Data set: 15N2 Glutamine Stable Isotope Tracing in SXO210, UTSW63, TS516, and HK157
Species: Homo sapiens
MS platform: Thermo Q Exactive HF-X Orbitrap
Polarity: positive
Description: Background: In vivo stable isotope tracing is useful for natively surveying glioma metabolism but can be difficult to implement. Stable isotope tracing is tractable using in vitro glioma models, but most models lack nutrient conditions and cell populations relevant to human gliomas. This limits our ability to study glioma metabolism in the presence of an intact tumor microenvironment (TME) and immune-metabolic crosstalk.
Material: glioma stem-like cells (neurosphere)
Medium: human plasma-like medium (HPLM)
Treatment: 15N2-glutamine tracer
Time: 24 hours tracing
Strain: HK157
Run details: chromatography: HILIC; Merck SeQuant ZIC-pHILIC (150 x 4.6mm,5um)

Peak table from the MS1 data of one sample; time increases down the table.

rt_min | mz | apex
8.54 | 303.902 | 3.0e4
8.54 | 200.893 | 3.0e4
8.54 | 90.074 | 3.0e4
8.54 | 246.155 | 2.8e4
8.54 | 368.001 | 2.7e4
8.54 | 118.064 | 2.6e4
8.54 | 118.087 | 2.5e4
8.54 | 380.867 | 2.4e4
8.56 | 94.929 | 1.6e5
8.56 | 80.948 | 1.0e5
8.56 | 278.902 | 4.2e4
8.56 | 82.945 | 4.0e4
8.56 | 176.875 | 3.6e4
8.56 | 239.063 | 2.6e4
8.56 | 139.987 | 2.1e4
8.58 | 338.883 | 8.5e4
8.58 | 322.909 | 8.3e4
8.58 | 292.101 | 3.0e4
8.58 | 250.891 | 2.8e4
8.58 | 189.086 | 2.0e4
8.60 | 91.054 | 1.7e5
8.60 | 190.070 | 1.5e5
8.60 | 228.026 | 7.3e4
8.60 | 309.093 | 5.8e4
8.60 | 85.041 | 5.7e4
8.60 | 122.057 | 5.3e4
8.60 | 518.898 | 4.1e4
8.60 | 104.088 | 3.3e4
8.60 | 516.025 | 3.2e4
8.60 | 204.097 | 2.6e4
8.60 | 214.983 | 2.4e4
8.60 | 317.064 | 2.0e4
8.62 | 494.044 | 6.3e4
8.62 | 379.941 | 3.9e4
8.62 | 124.937 | 3.5e4
8.62 | 271.103 | 3.5e4
8.62 | 532.001 | 3.3e4
8.62 | 169.133 | 2.8e4
8.62 | 340.949 | 2.4e4
8.62 | 179.063 | 2.1e4
8.64 | 472.062 | 9.6e4
8.64 | 345.958 | 7.1e4
8.64 | 279.940 | 6.7e4
8.64 | 213.049 | 6.2e4
8.64 | 205.034 | 5.9e4
8.64 | 203.962 | 4.1e4
8.64 | 257.959 | 3.9e4
8.64 | 263.938 | 2.9e4
8.64 | 122.096 | 2.6e4
8.64 | 499.056 | 2.5e4
8.64 | 369.007 | 2.5e4
8.64 | 139.050 | 2.3e4
8.66 | 179.982 | 2.4e5
8.66 | 207.972 | 2.4e5
8.66 | 223.945 | 2.3e5
8.66 | 305.026 | 1.1e5
8.66 | 283.044 | 1.0e5
8.66 | 120.966 | 1.0e5
8.66 | 327.008 | 9.3e4
8.66 | 239.919 | 7.6e4
8.66 | 348.990 | 7.0e4
8.66 | 364.964 | 6.9e4
8.66 | 468.966 | 6.0e4
8.66 | 342.982 | 5.3e4
8.66 | 364.993 | 5.2e4
8.66 | 367.940 | 4.2e4
8.66 | 490.948 | 3.9e4
8.66 | 386.975 | 3.9e4
8.66 | 363.969 | 3.8e4
8.66 | 213.159 | 3.4e4
8.66 | 281.904 | 2.5e4
8.66 | 380.938 | 2.4e4
8.66 | 151.115 | 2.3e4
8.68 | 136.061 | 1.7e5
8.68 | 220.003 | 1.1e5
8.68 | 217.937 | 1.0e5
8.68 | 277.138 | 7.9e4
8.68 | 263.967 | 7.8e4
8.68 | 343.011 | 4.6e4
8.68 | 383.914 | 4.0e4
8.68 | 195.122 | 3.7e4
8.68 | 345.086 | 2.5e4
8.70 | 277.024 | 7.4e4
8.70 | 302.018 | 5.7e4
8.70 | 122.073 | 4.7e4
8.70 | 339.948 | 4.2e4
8.70 | 122.089 | 3.9e4
8.70 | 361.932 | 3.7e4
8.70 | 452.015 | 2.7e4
8.72 | 241.985 | 1.0e5
8.72 | 218.124 | 5.0e4
8.72 | 383.964 | 4.2e4
8.72 | 252.087 | 3.7e4
8.72 | 210.997 | 3.3e4
8.72 | 487.026 | 3.0e4
8.72 | 467.989 | 2.9e4
8.72 | 307.025 | 2.8e4
8.74 | 250.093 | 1.4e5
8.74 | 91.054 | 1.4e5
8.74 | 239.069 | 1.3e5
8.74 | 367.990 | 7.5e4
8.74 | 261.050 | 5.8e4
8.74 | 142.022 | 3.0e4
8.74 | 324.000 | 2.9e4
8.74 | 335.944 | 2.8e4
8.74 | 206.066 | 2.7e4
8.74 | 298.943 | 2.4e4
8.76 | 400.139 | 2.2e5
8.76 | 458.073 | 1.5e5
8.76 | 232.060 | 1.1e5
8.76 | 402.133 | 8.1e4
8.76 | 383.115 | 7.7e4
8.76 | 276.118 | 6.4e4
8.76 | 344.981 | 5.4e4
8.76 | 251.030 | 4.4e4
8.76 | 405.946 | 3.6e4
8.76 | 231.040 | 3.5e4
8.76 | 422.958 | 3.3e4
8.76 | 389.971 | 3.3e4
8.76 | 524.019 | 3.0e4
8.76 | 209.068 | 2.8e4
8.76 | 247.014 | 2.7e4
8.76 | 290.268 | 2.6e4
8.76 | 312.177 | 2.6e4
8.76 | 209.012 | 2.5e4
8.76 | 255.037 | 2.5e4
8.76 | 344.013 | 2.4e4
8.78 | 219.026 | 1.8e5
8.78 | 541.081 | 1.0e5
8.78 | 244.078 | 9.2e4
8.78 | 502.037 | 6.1e4
8.78 | 496.028 | 5.9e4
8.78 | 306.057 | 4.5e4
8.78 | 316.951 | 4.2e4
8.78 | 550.123 | 3.8e4
8.78 | 518.011 | 3.7e4
8.78 | 669.073 | 3.6e4
8.78 | 146.925 | 2.9e4
8.78 | 311.133 | 2.9e4
8.78 | 416.984 | 2.8e4
8.78 | 151.096 | 2.3e4
8.80 | 480.055 | 1.6e5
8.80 | 209.058 | 1.4e5
8.80 | 248.034 | 1.3e5
8.80 | 655.084 | 7.1e4
8.80 | 251.090 | 5.6e4
8.80 | 672.940 | 4.9e4
8.80 | 377.996 | 4.7e4
8.80 | 329.007 | 4.5e4
8.80 | 519.099 | 4.3e4
8.80 | 650.129 | 4.3e4
8.80 | 290.083 | 4.1e4
8.80 | 656.967 | 4.0e4
8.80 | 403.013 | 3.8e4
8.80 | 119.081 | 3.5e4
8.80 | 331.075 | 2.6e4
8.80 | 341.017 | 2.4e4
8.80 | 691.054 | 2.0e4
8.82 | 176.091 | 7.4e4
8.82 | 236.990 | 6.4e4
8.82 | 242.000 | 5.9e4
8.82 | 309.093 | 5.5e4
8.82 | 273.948 | 5.2e4
8.82 | 616.974 | 4.8e4
8.82 | 633.101 | 4.5e4
8.82 | 715.023 | 4.2e4
8.82 | 671.057 | 3.9e4
8.82 | 647.091 | 3.9e4
8.83 | 361.018 | 2.4e5
8.83 | 199.034 | 2.1e5
8.83 | 257.974 | 9.1e4
8.83 | 215.008 | 9.0e4
8.83 | 251.966 | 7.0e4
8.83 | 298.095 | 4.5e4
8.83 | 372.099 | 4.3e4
8.85 | 171.112 | 2.3e5
8.85 | 176.055 | 1.7e5
8.85 | 572.053 | 9.1e4
8.85 | 227.063 | 9.0e4
8.85 | 276.154 | 8.0e4
8.85 | 158.044 | 7.9e4
8.85 | 221.016 | 7.7e4
8.85 | 180.086 | 6.1e4
8.85 | 268.102 | 5.5e4
8.85 | 88.039 | 4.8e4
8.85 | 448.118 | 4.1e4
8.85 | 297.081 | 2.7e4
8.85 | 118.063 | 2.4e4
8.85 | 277.061 | 2.2e4
8.87 | 528.090 | 2.3e5
8.87 | 136.061 | 1.8e5
8.87 | 312.001 | 1.6e5
8.87 | 212.101 | 1.1e5
8.87 | 198.088 | 1.0e5
8.87 | 403.130 | 1.0e5
8.87 | 539.121 | 9.7e4
8.87 | 353.061 | 7.7e4
8.87 | 129.065 | 5.6e4
8.87 | 130.061 | 5.2e4
8.87 | 212.035 | 5.0e4
8.87 | 105.042 | 4.8e4
8.87 | 85.041 | 4.8e4
8.87 | 293.991 | 4.7e4
8.87 | 561.103 | 4.5e4
8.87 | 393.993 | 4.4e4
8.87 | 375.043 | 4.1e4
8.87 | 610.009 | 4.1e4
8.87 | 212.025 | 3.4e4
8.87 | 232.140 | 3.1e4
8.87 | 235.092 | 2.9e4
8.89 | 231.988 | 2.1e5
8.89 | 290.019 | 2.0e5
8.89 | 152.022 | 1.7e5
8.89 | 335.072 | 1.4e5
8.89 | 213.039 | 1.2e5
8.89 | 224.846 | 1.1e5
8.89 | 245.112 | 1.0e5
8.89 | 194.102 | 1.0e5
8.89 | 269.943 | 8.4e4
8.89 | 130.159 | 7.3e4
8.89 | 243.037 | 5.3e4
8.89 | 197.053 | 3.8e4
8.89 | 333.168 | 3.6e4
8.89 | 301.079 | 3.0e4
8.89 | 204.134 | 2.9e4
8.89 | 160.096 | 2.8e4
8.91 | 566.045 | 1.4e5
8.91 | 324.058 | 1.1e5
8.91 | 262.027 | 1.0e5
8.91 | 119.089 | 9.9e4
8.91 | 461.033 | 9.3e4
8.91 | 195.016 | 8.4e4
8.91 | 327.975 | 7.9e4
8.91 | 447.066 | 7.1e4
8.91 | 434.109 | 6.8e4
8.91 | 456.091 | 6.0e4
8.91 | 269.099 | 5.1e4
8.91 | 304.993 | 5.1e4
8.91 | 177.086 | 5.0e4
8.91 | 326.052 | 5.0e4
8.91 | 448.063 | 4.9e4
8.91 | 194.032 | 4.6e4
8.91 | 310.086 | 4.2e4
8.91 | 228.231 | 3.9e4
8.91 | 196.878 | 3.6e4
8.91 | 505.026 | 3.2e4
8.91 | 199.107 | 2.9e4
8.91 | 315.973 | 2.8e4
8.91 | 142.948 | 2.4e4
8.91 | 233.076 | 2.3e4
8.91 | 145.062 | 2.2e4
8.93 | 293.096 | 1.8e5
8.93 | 283.011 | 1.2e5
8.93 | 107.089 | 9.3e4
8.93 | 588.027 | 8.8e4
8.93 | 325.055 | 8.3e4
8.93 | 113.047 | 8.3e4
8.93 | 246.053 | 7.5e4
8.93 | 275.951 | 6.9e4
8.93 | 259.977 | 6.0e4
8.93 | 568.042 | 5.3e4
8.93 | 346.040 | 4.8e4
8.93 | 262.050 | 4.7e4
8.93 | 164.930 | 4.5e4
8.93 | 94.045 | 4.1e4
8.93 | 106.066 | 3.5e4
8.93 | 590.024 | 3.2e4
8.93 | 90.017 | 2.9e4
8.93 | 322.077 | 2.3e4
8.93 | 270.147 | 2.1e4
8.95 | 267.038 | 2.5e5
8.95 | 91.054 | 1.7e5
8.95 | 392.966 | 1.3e5
8.95 | 138.055 | 1.0e5
8.95 | 394.963 | 9.0e4
8.95 | 223.081 | 6.9e4
8.95 | 139.051 | 6.0e4
8.95 | 224.843 | 5.8e4
8.95 | 347.037 | 5.2e4
8.95 | 348.034 | 4.3e4
8.95 | 187.072 | 4.3e4
8.95 | 260.087 | 4.2e4
8.95 | 229.022 | 4.2e4
8.95 | 114.044 | 4.1e4
8.95 | 610.081 | 4.0e4
8.95 | 320.967 | 4.0e4
8.95 | 92.070 | 3.8e4
8.95 | 583.031 | 3.5e4
8.95 | 159.112 | 2.5e4
8.95 | 73.076 | 2.4e4
8.95 | 244.190 | 2.3e4
8.97 | 205.083 | 8.7e4
8.97 | 186.076 | 6.8e4
8.97 | 394.982 | 4.1e4
8.97 | 392.983 | 3.5e4
8.97 | 160.060 | 2.3e4
8.97 | 146.980 | 2.2e4
8.99 | 378.989 | 2.0e5
8.99 | 204.086 | 1.5e5
8.99 | 414.948 | 8.9e4
8.99 | 289.019 | 8.5e4
8.99 | 398.974 | 8.4e4
8.99 | 416.944 | 5.8e4
8.99 | 426.990 | 5.0e4
8.99 | 418.943 | 4.7e4
8.99 | 427.986 | 4.5e4
8.99 | 632.064 | 4.4e4
8.99 | 420.956 | 3.3e4
8.99 | 207.971 | 3.1e4
8.99 | 608.086 | 3.0e4
9.01 | 213.048 | 1.2e5
9.01 | 400.970 | 5.1e4
9.01 | 609.084 | 4.8e4
9.01 | 396.962 | 4.6e4
9.01 | 653.047 | 3.8e4
9.01 | 112.075 | 3.7e4
9.01 | 90.074 | 3.4e4
9.01 | 669.021 | 3.2e4
9.01 | 306.025 | 2.8e4
9.01 | 375.993 | 2.5e4
9.03 | 214.968 | 1.1e5
9.03 | 230.942 | 8.2e4
9.03 | 631.065 | 5.9e4
9.03 | 139.052 | 5.1e4
9.03 | 354.011 | 3.0e4
9.03 | 652.050 | 3.0e4
9.03 | 352.054 | 2.6e4
9.03 | 321.128 | 2.6e4
9.03 | 647.038 | 2.5e4
9.05 | 387.970 | 2.3e5
9.05 | 409.952 | 1.4e5
9.05 | 431.934 | 5.7e4
9.05 | 351.011 | 5.1e4
9.05 | 118.065 | 2.7e4
9.05 | 178.035 | 2.6e4
9.05 | 386.972 | 2.6e4
9.07 | 393.978 | 1.5e5
9.07 | 349.017 | 1.5e5
9.07 | 415.960 | 5.5e4
9.07 | 425.925 | 2.8e4
9.07 | 223.945 | 2.7e4
9.07 | 447.907 | 2.6e4
9.07 | 82.052 | 2.2e4
9.09 | 370.998 | 4.0e4
9.11 | 122.107 | 5.6e4
9.13 | 191.066 | 4.4e4
9.13 | 518.898 | 3.2e4
9.13 | 122.074 | 2.6e4
9.13 | 139.987 | 2.5e4
9.15 | 442.856 | 2.7e4
9.15 | 200.953 | 2.3e4
9.15 | 107.085 | 2.2e4
9.15 | 321.913 | 2.0e4
9.16 | 115.094 | 3.6e4
9.16 | 232.140 | 2.6e4
9.16 | 161.977 | 2.3e4
9.18 | 88.050 | 2.0e5
9.18 | 291.128 | 1.5e5
9.18 | 398.950 | 7.8e4
9.18 | 116.010 | 4.2e4
9.18 | 419.314 | 3.4e4
9.18 | 174.039 | 3.0e4
9.18 | 300.861 | 2.4e4
9.18 | 654.005 | 2.3e4
9.18 | 80.954 | 2.2e4
9.18 | 504.961 | 2.2e4
9.18 | 396.841 | 2.2e4
9.20 | 261.036 | 2.4e5
9.20 | 85.028 | 1.3e5
9.20 | 97.028 | 1.2e5
9.20 | 140.010 | 1.2e5
9.20 | 326.981 | 1.1e5
9.20 | 565.029 | 9.2e4
9.20 | 428.035 | 6.5e4
9.20 | 331.053 | 5.8e4
9.20 | 581.002 | 4.7e4
9.20 | 376.969 | 4.2e4
9.20 | 386.991 | 3.7e4
9.20 | 464.968 | 3.2e4
9.20 | 110.060 | 3.1e4
9.20 | 122.088 | 3.1e4
9.20 | 204.097 | 2.9e4
9.20 | 502.924 | 2.6e4
9.20 | 402.964 | 2.5e4
9.20 | 198.943 | 2.4e4
9.20 | 432.084 | 2.1e4
9.22 | 278.063 | 2.3e5
9.22 | 285.068 | 2.0e5
9.22 | 342.955 | 1.8e5
9.22 | 382.976 | 1.3e5
9.22 | 185.041 | 1.2e5
9.22 | 360.995 | 1.2e5
9.22 | 301.042 | 8.7e4
9.22 | 176.961 | 7.4e4
9.22 | 543.046 | 6.6e4
9.22 | 122.077 | 5.8e4
9.22 | 145.049 | 5.1e4
9.22 | 602.984 | 4.4e4
9.22 | 202.957 | 3.7e4
9.22 | 587.010 | 3.6e4
